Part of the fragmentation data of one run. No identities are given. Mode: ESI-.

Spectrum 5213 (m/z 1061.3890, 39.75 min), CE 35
[410.128,5]
[541.544,14]
[551.600,55]
[566.230,4]
[684.933,31]
[770.403,100]
[932.822,45]
[945.225,84]
[975.532,11]
[980.729,18]
[1013.186,23]

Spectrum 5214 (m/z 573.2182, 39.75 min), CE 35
[175.076,6]
[216.879,4]
[235.084,100]
[259.044,5]
[277.216,10]
[337.111,29]
[413.185,24]
[431.280,37]
[433.415,12]
[435.376,15]
[445.337,11]
[451.284,10]
[527.312,6]
[555.363,22]

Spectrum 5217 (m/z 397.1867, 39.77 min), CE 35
[335.244,100]
[353.393,4]
[361.270,4]
[379.314,86]

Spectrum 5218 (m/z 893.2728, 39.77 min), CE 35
[366.984,84]
[384.942,61]
[530.598,59]
[667.032,84]
[716.403,60]
[731.314,100]
[742.231,74]
[763.071,60]
[805.397,90]
[853.944,61]
[856.495,59]
[870.325,64]
[873.255,90]
[874.635,65]

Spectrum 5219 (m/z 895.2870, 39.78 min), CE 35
[310.832,28]
[315.104,52]
[419.174,35]
[509.401,50]
[510.287,76]
[650.378,34]
[719.245,100]
[735.395,35]
[815.665,29]
[820.596,67]
[851.273,31]
[873.916,32]
[878.519,43]
[880.463,36]

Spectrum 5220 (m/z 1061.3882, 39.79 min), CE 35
[375.261,55]
[554.292,28]
[754.336,41]
[763.043,100]
[789.190,19]
[842.271,73]
[887.397,14]
[900.126,25]
[911.183,23]
[1016.920,33]

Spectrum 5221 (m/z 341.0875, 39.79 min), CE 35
[137.017,100]
[143.034,4]
[161.130,3]
[179.100,30]
[250.240,3]
[297.159,4]
[322.107,4]
[324.324,3]
[326.212,2]

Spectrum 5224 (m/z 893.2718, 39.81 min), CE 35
[281.042,32]
[383.261,26]
[509.400,24]
[588.395,26]
[591.101,26]
[713.389,23]
[730.316,36]
[731.372,89]
[762.202,70]
[840.378,25]
[848.858,76]
[873.785,62]
[874.470,100]
[875.375,43]

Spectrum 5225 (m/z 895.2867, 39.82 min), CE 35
[344.306,40]
[485.280,35]
[502.358,31]
[509.055,33]
[509.656,36]
[563.332,38]
[667.566,41]
[669.235,30]
[680.639,28]
[698.483,51]
[733.922,28]
[852.598,35]
[853.336,34]
[878.647,100]

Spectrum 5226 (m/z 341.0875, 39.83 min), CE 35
[137.043,100]
[161.047,3]
[179.096,25]
[250.144,10]
[253.037,6]
[265.246,2]
[269.314,3]
[282.110,5]
[297.122,8]
[305.018,2]
[309.255,3]
[322.328,3]

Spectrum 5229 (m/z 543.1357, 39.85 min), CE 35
[249.307,3]
[347.067,3]
[499.347,100]
[524.637,3]
[525.447,5]

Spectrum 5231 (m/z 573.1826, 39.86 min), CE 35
[192.912,2]
[217.140,6]
[235.214,52]
[277.058,3]
[319.142,3]
[337.192,10]
[413.214,48]
[431.247,100]
[432.331,3]
[435.294,15]
[445.236,10]
[529.382,7]
[555.358,6]

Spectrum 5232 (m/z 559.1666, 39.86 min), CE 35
[261.183,39]
[357.391,89]
[359.419,41]
[396.346,32]
[417.078,39]
[425.999,30]
[430.314,82]
[431.144,42]
[446.844,31]
[455.238,86]
[513.019,100]
[514.272,37]
[515.361,51]
[540.537,39]

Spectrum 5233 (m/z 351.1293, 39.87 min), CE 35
[100.975,3]
[112.968,9]
[174.974,2]
[231.064,11]
[249.066,100]
[267.088,24]
[333.205,20]

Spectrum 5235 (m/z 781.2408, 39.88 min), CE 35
[413.122,4]
[533.330,100]
[575.389,2]
[615.984,2]
[693.245,11]
[706.185,2]
[722.389,2]
[734.483,4]
[735.367,2]
[736.629,20]
[737.389,17]
[744.213,2]
[745.568,3]
[758.690,2]

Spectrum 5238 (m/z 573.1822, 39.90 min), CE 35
[235.234,23]
[277.165,5]
[298.908,2]
[337.192,9]
[413.224,44]
[431.194,100]
[432.382,3]
[435.232,16]
[445.324,5]
[527.210,2]
[529.272,3]

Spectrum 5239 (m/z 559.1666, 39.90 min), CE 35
[203.006,51]
[358.299,100]
[359.077,96]
[413.328,100]
[417.505,31]
[421.175,29]
[455.262,94]
[469.076,29]
[497.401,30]
[499.279,43]
[512.970,34]
[515.595,53]
[517.385,29]
[540.889,38]

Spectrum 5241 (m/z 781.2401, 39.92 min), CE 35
[323.172,3]
[413.105,3]
[533.285,100]
[575.284,4]
[735.596,2]
[736.688,7]
[737.542,3]
[759.520,3]
[762.749,2]

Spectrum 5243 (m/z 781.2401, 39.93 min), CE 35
[533.101,65]
[534.158,100]
[576.466,8]
[642.383,6]
[677.384,7]
[694.138,6]
[695.104,10]
[721.500,4]
[736.566,18]
[737.810,31]
[757.473,10]
[760.154,13]
[763.390,5]
[764.720,8]

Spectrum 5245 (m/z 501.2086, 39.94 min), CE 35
[163.028,2]
[167.078,13]
[189.046,5]
[195.137,3]
[273.007,2]
[333.219,13]
[421.196,5]
[455.267,100]
[457.276,3]
[458.298,3]
[459.286,4]
[483.183,3]

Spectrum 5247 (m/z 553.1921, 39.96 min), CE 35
[164.805,5]
[167.993,5]
[328.082,23]
[330.296,5]
[375.269,34]
[376.097,100]
[404.168,5]
[462.465,6]
[507.348,11]
[508.285,16]
[510.307,8]
[535.563,10]
[536.463,4]
[537.333,5]

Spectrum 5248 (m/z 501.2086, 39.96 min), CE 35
[163.071,4]
[167.037,11]
[189.147,3]
[273.142,2]
[333.194,12]
[421.290,3]
[455.303,100]
[457.485,2]
[458.302,6]
[483.348,2]

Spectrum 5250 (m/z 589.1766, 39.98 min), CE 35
[209.097,8]
[355.303,8]
[389.188,7]
[399.186,6]
[411.216,16]
[417.264,100]
[427.187,12]
[445.303,23]
[487.144,13]
[529.091,16]
[545.442,39]
[547.444,6]
[553.592,6]
[571.347,50]

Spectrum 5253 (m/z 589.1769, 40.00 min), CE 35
[399.073,10]
[403.091,12]
[411.189,14]
[417.250,100]
[427.064,8]
[445.316,19]
[487.315,15]
[521.174,8]
[529.258,22]
[543.261,15]
[545.374,31]
[557.259,10]
[570.728,14]
[571.411,61]

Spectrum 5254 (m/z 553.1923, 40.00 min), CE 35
[168.110,10]
[204.093,11]
[316.339,9]
[327.122,10]
[376.110,66]
[378.374,9]
[416.202,16]
[434.284,11]
[464.190,12]
[487.532,29]
[508.193,100]
[510.317,44]
[524.379,20]
[536.284,20]

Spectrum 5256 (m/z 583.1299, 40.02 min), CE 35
[168.068,12]
[239.016,9]
[283.095,15]
[301.180,81]
[371.177,22]
[413.262,7]
[414.192,19]
[415.170,90]
[433.161,100]
[507.226,38]
[521.330,16]
[539.336,9]
[551.325,28]
[565.207,43]

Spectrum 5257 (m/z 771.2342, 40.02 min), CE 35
[327.151,23]
[413.169,100]
[477.234,8]
[603.252,41]

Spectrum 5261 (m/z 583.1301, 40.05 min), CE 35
[167.930,12]
[239.154,10]
[283.214,9]
[301.119,71]
[371.146,20]
[389.363,10]
[413.347,9]
[415.107,74]
[433.236,100]
[507.192,32]
[521.323,14]
[539.362,10]
[551.196,21]
[565.294,43]

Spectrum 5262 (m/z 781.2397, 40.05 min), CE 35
[253.163,12]
[510.767,21]
[533.242,43]
[534.366,35]
[535.348,88]
[577.242,23]
[620.375,17]
[695.298,17]
[721.617,23]
[735.330,30]
[739.325,100]
[746.527,14]
[761.653,11]
[765.390,21]

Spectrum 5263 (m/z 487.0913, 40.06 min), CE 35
[227.093,51]
[257.028,2]
[407.176,100]

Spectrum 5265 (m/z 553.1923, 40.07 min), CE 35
[167.013,8]
[195.104,9]
[327.221,11]
[357.174,4]
[375.089,100]
[415.284,2]
[433.232,7]
[505.991,3]
[506.824,11]
[535.449,4]

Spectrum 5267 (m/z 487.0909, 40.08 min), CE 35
[227.091,54]
[324.209,2]
[407.221,100]

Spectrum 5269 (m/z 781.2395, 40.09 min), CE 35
[533.120,33]
[534.192,86]
[535.309,75]
[577.271,19]
[633.431,17]
[693.219,20]
[695.299,46]
[721.545,76]
[734.986,22]
[738.703,38]
[739.605,100]
[747.280,17]
[764.249,31]
[765.452,61]

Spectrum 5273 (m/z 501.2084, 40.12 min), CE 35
[166.996,15]
[167.985,4]
[189.159,3]
[333.193,12]
[334.137,9]
[455.278,22]
[456.349,100]
[484.188,3]

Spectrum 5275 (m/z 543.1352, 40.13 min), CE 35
[232.059,7]
[306.099,4]
[319.183,11]
[363.215,8]
[377.256,6]
[380.061,4]
[414.269,14]
[438.184,7]
[441.078,12]
[470.449,3]
[484.454,18]
[500.362,100]
[525.558,4]
[526.377,5]

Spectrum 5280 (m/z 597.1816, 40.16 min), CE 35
[259.236,13]
[304.993,19]
[421.300,41]
[429.324,21]
[451.252,32]
[501.437,22]
[511.088,58]
[535.243,24]
[536.212,14]
[553.390,41]
[566.211,32]
[575.340,12]
[578.322,24]
[579.196,100]

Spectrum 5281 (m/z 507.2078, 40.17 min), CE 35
[283.137,5]
[311.240,3]
[326.960,3]
[331.357,4]
[341.283,3]
[345.164,3]
[447.254,5]
[461.323,100]
[463.321,4]
[489.024,10]

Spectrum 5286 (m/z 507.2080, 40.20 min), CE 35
[157.029,3]
[283.120,6]
[327.230,2]
[331.243,3]
[345.081,3]
[421.259,3]
[447.170,3]
[461.341,100]
[463.154,6]
[489.077,8]

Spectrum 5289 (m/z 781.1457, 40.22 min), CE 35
[489.250,18]
[531.189,17]
[533.314,12]
[633.173,2]
[651.303,2]
[693.291,100]
[736.323,7]
[736.962,14]

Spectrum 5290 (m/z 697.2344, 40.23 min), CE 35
[327.114,28]
[328.236,27]
[337.177,66]
[341.293,33]
[359.370,37]
[489.261,53]
[507.236,73]
[591.500,23]
[609.483,23]
[650.969,100]
[652.399,54]
[653.407,67]
[678.558,29]
[679.395,90]

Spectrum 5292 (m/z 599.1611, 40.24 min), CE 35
[254.145,53]
[272.182,100]
[273.081,23]
[287.994,19]
[306.219,23]
[325.265,14]
[397.428,10]
[420.775,18]
[437.249,11]
[537.453,12]
[555.133,21]
[563.316,16]
[580.405,29]
[581.284,27]

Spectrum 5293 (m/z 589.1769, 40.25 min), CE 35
[381.057,10]
[382.355,9]
[411.091,6]
[417.139,16]
[418.283,11]
[503.391,21]
[530.424,8]
[545.487,17]
[546.396,100]
[547.420,7]
[554.369,12]
[571.324,8]
[572.325,21]
[573.446,11]

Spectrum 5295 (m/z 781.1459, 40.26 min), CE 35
[489.241,15]
[531.264,12]
[533.280,4]
[693.227,100]
[694.982,2]
[736.497,5]
[737.173,11]
[763.220,2]

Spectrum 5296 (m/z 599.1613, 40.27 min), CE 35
[179.141,23]
[210.224,14]
[243.092,13]
[254.152,45]
[255.166,22]
[272.164,100]
[273.058,27]
[291.359,15]
[306.096,22]
[437.337,26]
[551.434,17]
[555.167,18]
[580.377,67]
[581.448,38]

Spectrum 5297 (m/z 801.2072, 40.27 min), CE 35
[377.271,17]
[429.430,24]
[589.518,14]
[653.439,14]
[671.601,11]
[703.141,11]
[711.498,12]
[742.248,12]
[752.451,14]
[756.327,78]
[757.354,100]
[766.364,15]
[782.548,48]
[783.242,22]

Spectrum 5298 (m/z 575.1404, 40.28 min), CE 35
[184.993,42]
[193.008,7]
[301.113,7]
[309.035,2]
[389.016,6]
[401.238,8]
[413.187,4]
[415.209,3]
[419.306,14]
[432.145,9]
[433.198,100]
[435.286,3]
[531.134,4]
[557.371,5]

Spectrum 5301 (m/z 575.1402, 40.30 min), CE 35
[185.006,33]
[193.141,8]
[301.226,8]
[389.280,5]
[401.205,6]
[414.328,3]
[419.179,9]
[432.220,9]
[433.272,100]
[435.432,3]
[515.270,6]
[529.266,3]
[530.896,3]
[557.288,4]

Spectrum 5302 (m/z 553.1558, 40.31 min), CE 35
[167.041,90]
[195.086,8]
[327.225,7]
[357.269,7]
[375.149,100]
[385.286,41]
[391.194,10]
[403.133,9]
[415.269,3]
[449.135,3]
[506.874,14]
[533.194,2]
[534.982,5]
[535.714,3]

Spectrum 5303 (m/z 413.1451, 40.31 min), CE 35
[136.915,14]
[179.116,15]
[194.124,33]
[203.097,9]
[209.020,100]
[223.214,62]
[233.132,11]
[248.932,20]
[251.066,48]
[335.033,15]
[353.303,17]
[367.082,73]
[369.002,19]
[383.101,20]

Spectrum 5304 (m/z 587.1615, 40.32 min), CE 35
[343.269,5]
[359.193,10]
[373.231,17]
[399.071,8]
[417.312,100]
[458.220,16]
[459.303,10]
[525.450,13]
[527.276,25]
[539.187,44]
[541.222,5]
[543.282,47]
[568.686,6]
[569.395,39]

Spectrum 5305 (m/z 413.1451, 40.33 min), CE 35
[187.074,60]
[196.125,22]
[234.973,25]
[241.007,100]
[253.097,27]
[269.229,23]
[271.085,75]
[283.203,58]
[293.159,27]
[327.056,39]
[335.270,34]
[355.172,27]
[369.152,53]
[379.237,21]

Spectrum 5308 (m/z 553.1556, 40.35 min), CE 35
[167.081,100]
[347.114,3]
[357.214,6]
[375.107,36]
[385.273,40]
[390.169,5]
[391.409,12]
[398.438,3]
[403.282,9]
[415.401,4]
[507.196,4]
[509.157,3]
[534.689,3]
[535.355,14]

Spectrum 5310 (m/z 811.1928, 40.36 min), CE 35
[563.281,69]
[605.237,100]
[766.370,4]
[767.011,56]
[793.221,2]

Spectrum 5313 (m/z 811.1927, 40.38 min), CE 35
[563.318,54]
[605.291,100]
[766.434,8]
[767.051,38]

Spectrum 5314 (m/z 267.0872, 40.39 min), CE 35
[86.885,43]
[179.066,100]
[192.838,2]
[205.157,4]
[223.142,4]
[249.024,2]

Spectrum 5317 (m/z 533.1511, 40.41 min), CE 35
[167.098,4]
[325.181,3]
[339.245,4]
[343.157,67]
[357.175,38]
[383.206,8]
[441.163,5]
[457.287,21]
[471.310,50]
[473.337,16]
[483.221,13]
[489.351,12]
[501.240,100]
[515.243,71]

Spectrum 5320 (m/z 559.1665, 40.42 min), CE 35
[177.050,14]
[221.140,100]
[337.191,3]
[515.277,3]

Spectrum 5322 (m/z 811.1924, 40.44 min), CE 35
[563.247,38]
[564.379,7]
[605.260,100]
[606.194,16]
[766.944,51]
[768.154,9]

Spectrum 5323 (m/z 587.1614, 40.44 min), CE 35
[329.226,22]
[374.247,35]
[399.223,19]
[417.206,67]
[418.286,46]
[501.143,28]
[526.103,16]
[539.252,71]
[540.404,43]
[543.764,70]
[544.395,100]
[558.254,23]
[569.331,37]
[570.497,44]

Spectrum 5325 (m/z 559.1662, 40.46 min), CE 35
[177.116,13]
[221.055,100]
[337.171,4]
[541.255,2]

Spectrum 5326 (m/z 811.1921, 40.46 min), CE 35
[563.280,29]
[564.381,7]
[605.291,100]
[606.394,24]
[766.966,45]
[768.100,17]

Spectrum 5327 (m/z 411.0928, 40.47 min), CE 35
[207.076,25]
[240.930,15]
[278.131,4]
[315.130,2]
[320.200,2]
[349.227,4]
[351.154,100]
[365.238,6]
[367.230,48]
[369.140,4]
[391.173,2]
[393.092,5]
[396.181,2]

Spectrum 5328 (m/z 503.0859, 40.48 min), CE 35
[241.012,40]
[261.094,100]
[423.268,13]
[456.550,2]

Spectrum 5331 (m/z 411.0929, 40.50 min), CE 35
[162.992,6]
[192.186,5]
[206.996,20]
[241.040,7]
[278.185,4]
[323.059,4]
[339.331,2]
[351.119,100]
[365.317,2]
[366.280,4]
[367.166,42]
[392.373,3]
[393.387,10]
[395.331,3]

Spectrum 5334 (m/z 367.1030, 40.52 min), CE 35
[119.010,12]
[163.033,100]
[279.152,4]
[323.013,16]

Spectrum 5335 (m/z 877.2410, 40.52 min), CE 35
[547.346,10]
[565.364,8]
[715.241,100]

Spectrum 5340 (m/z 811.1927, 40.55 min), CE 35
[563.153,5]
[564.338,12]
[565.272,12]
[605.293,25]
[606.251,57]
[607.244,100]
[725.257,5]
[741.311,7]
[767.655,11]
[768.376,7]
[768.985,32]
[769.601,8]
[777.290,3]
[794.788,5]

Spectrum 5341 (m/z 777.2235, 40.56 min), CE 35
[345.215,5]
[363.084,13]
[413.226,55]
[581.221,100]
[625.394,3]
[729.175,4]
[732.695,3]
[759.366,2]

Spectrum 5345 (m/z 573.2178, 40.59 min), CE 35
[191.082,5]
[235.124,100]
[277.163,9]
[319.315,6]
[337.173,30]
[345.376,9]
[417.134,5]
[431.316,9]
[433.119,6]
[435.063,11]
[493.177,7]
[511.123,7]
[553.228,5]
[555.273,11]

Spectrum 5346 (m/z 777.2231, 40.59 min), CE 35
[345.170,3]
[363.215,14]
[413.287,53]
[581.161,100]
[615.125,3]
[733.383,2]

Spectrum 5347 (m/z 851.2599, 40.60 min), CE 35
[583.289,100]
[670.282,3]
[687.554,2]
[700.220,2]
[708.860,2]
[806.950,6]

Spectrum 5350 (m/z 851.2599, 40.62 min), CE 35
[267.123,3]
[583.229,100]
[688.193,2]
[806.781,2]

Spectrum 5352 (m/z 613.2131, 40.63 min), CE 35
[197.074,6]
[209.109,7]
[283.191,6]
[357.226,10]
[403.281,8]
[405.083,100]
[433.261,9]
[451.101,34]
[459.211,12]
[462.230,7]
[473.212,28]
[479.204,5]
[566.775,17]
[595.174,7]

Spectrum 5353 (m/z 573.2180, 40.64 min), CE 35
[191.154,6]
[235.236,100]
[277.134,4]
[337.192,29]
[399.229,4]
[431.195,20]
[433.261,5]
[439.238,4]
[493.181,7]
[511.298,4]
[513.208,4]
[527.370,5]
[529.174,6]
[555.351,13]

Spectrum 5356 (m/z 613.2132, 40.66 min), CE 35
[209.169,4]
[357.230,9]
[405.032,100]
[433.185,14]
[441.210,4]
[445.171,8]
[451.297,38]
[459.190,10]
[473.294,38]
[479.182,5]
[527.200,4]
[549.482,3]
[567.075,13]
[569.231,6]

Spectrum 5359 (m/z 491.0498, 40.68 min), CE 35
[283.165,3]
[405.109,17]
[447.108,100]
[473.098,5]

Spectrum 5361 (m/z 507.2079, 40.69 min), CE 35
[315.290,2]
[327.238,7]
[345.203,6]
[421.167,2]
[447.249,3]
[461.306,100]
[489.253,4]

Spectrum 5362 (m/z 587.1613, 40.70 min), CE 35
[189.137,4]
[241.134,7]
[265.097,8]
[285.137,3]
[373.260,20]
[399.138,24]
[417.184,100]
[527.336,25]
[529.206,29]
[541.268,2]
[545.251,45]
[553.393,2]
[571.220,44]

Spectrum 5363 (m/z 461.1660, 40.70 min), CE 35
[241.080,3]
[293.164,6]
[299.105,3]
[329.131,3]
[367.127,4]
[381.197,2]
[415.266,100]
[417.316,3]
[443.309,2]

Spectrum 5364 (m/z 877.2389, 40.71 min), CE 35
[547.283,13]
[565.338,9]
[715.233,100]

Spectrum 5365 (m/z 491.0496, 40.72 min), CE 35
[283.152,3]
[405.172,17]
[447.127,100]
[473.095,5]

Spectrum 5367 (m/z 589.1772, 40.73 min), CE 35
[189.108,2]
[241.129,8]
[265.172,7]
[285.182,5]
[373.208,20]
[399.203,26]
[417.252,100]
[527.273,32]
[529.237,35]
[540.173,3]
[544.630,4]
[545.376,42]
[553.332,5]
[571.259,48]

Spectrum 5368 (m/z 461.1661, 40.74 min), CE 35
[241.032,2]
[293.132,3]
[367.201,2]
[415.276,100]

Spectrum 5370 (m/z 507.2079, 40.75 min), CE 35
[315.318,3]
[327.150,18]
[345.132,17]
[362.211,2]
[411.262,2]
[421.300,4]
[447.292,3]
[461.237,100]
[487.381,2]
[488.802,4]
[489.490,3]

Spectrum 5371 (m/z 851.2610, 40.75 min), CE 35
[415.249,2]
[583.294,100]
[584.268,19]
[689.296,2]
[807.331,2]

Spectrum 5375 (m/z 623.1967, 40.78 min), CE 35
[269.196,19]
[417.507,17]
[443.226,20]
[449.313,15]
[519.298,16]
[535.638,19]
[543.447,27]
[563.659,21]
[577.341,33]
[579.245,100]
[587.189,25]
[595.145,29]
[604.403,17]
[605.281,27]

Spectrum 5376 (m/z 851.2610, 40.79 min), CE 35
[267.157,8]
[583.160,100]
[584.266,36]
[671.416,3]
[689.675,3]
[749.325,2]
[807.695,3]
[808.362,4]

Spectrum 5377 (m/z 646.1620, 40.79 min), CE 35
[403.374,3]
[447.490,5]
[465.243,4]
[470.211,4]
[476.289,3]
[483.251,3]
[525.469,4]
[543.306,3]
[583.187,100]
[600.293,8]
[602.092,11]
[622.399,6]
[627.994,22]
[628.635,4]

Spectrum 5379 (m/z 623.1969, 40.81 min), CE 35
[374.944,31]
[461.423,14]
[491.501,21]
[493.515,18]
[537.209,20]
[543.332,53]
[549.216,16]
[577.205,24]
[579.401,100]
[585.191,18]
[595.264,11]
[601.441,18]
[603.596,15]
[605.273,63]

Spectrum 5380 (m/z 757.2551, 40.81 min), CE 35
[579.292,16]
[581.925,31]
[595.316,32]
[626.198,14]
[644.261,31]
[669.122,23]
[671.190,43]
[685.237,11]
[697.111,16]
[710.598,46]
[713.182,100]
[737.383,12]
[738.465,23]
[739.405,14]

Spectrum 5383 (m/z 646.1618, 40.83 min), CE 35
[331.107,3]
[343.201,6]
[399.352,6]
[483.337,6]
[484.030,7]
[517.087,5]
[558.227,4]
[583.161,100]
[600.328,3]
[602.365,11]
[610.308,3]
[616.466,6]
[627.675,16]
[628.482,5]

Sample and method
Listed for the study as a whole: Petroselinum crispum, blank sample
Mass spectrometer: LTQ-FT (Thermo Fisher Scientific)
Sample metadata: organism: Petroselinum crispum; tissue: root; cultivar: Paramount
Study: LC-MS analysis of parsley
Repository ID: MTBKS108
